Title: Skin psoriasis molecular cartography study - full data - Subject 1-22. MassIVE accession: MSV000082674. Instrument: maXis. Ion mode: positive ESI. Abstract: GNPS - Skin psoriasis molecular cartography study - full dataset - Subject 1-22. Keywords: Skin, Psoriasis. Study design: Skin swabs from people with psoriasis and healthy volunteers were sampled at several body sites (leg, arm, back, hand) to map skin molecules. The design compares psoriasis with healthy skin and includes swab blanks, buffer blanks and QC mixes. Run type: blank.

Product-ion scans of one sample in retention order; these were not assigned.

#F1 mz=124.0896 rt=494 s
115.970 2
124.087 100

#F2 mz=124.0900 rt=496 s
75.993 1
124.087 100

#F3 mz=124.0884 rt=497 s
122.856 1
123.091 6
123.977 1
124.039 16
124.087 100

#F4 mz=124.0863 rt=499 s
115.968 1
124.086 100

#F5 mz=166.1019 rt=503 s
80.948 35
107.062 34
124.086 100
125.071 30
125.090 31
126.088 30
148.082 29

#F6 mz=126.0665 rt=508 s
97.074 8
126.067 100

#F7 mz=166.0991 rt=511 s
124.086 10
125.072 5
151.013 4
166.097 100

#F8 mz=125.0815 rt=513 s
124.035 2
124.087 100
124.125 2
125.041 2
125.086 29

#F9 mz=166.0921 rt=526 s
124.088 100
151.049 20

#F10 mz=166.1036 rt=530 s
80.945 10
122.086 11
124.088 100
124.153 2
125.104 11
150.070 8
150.971 4
151.008 12

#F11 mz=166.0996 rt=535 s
124.088 30
125.087 4
126.073 5
166.097 100

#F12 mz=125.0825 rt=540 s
124.035 2
124.086 100
125.084 24
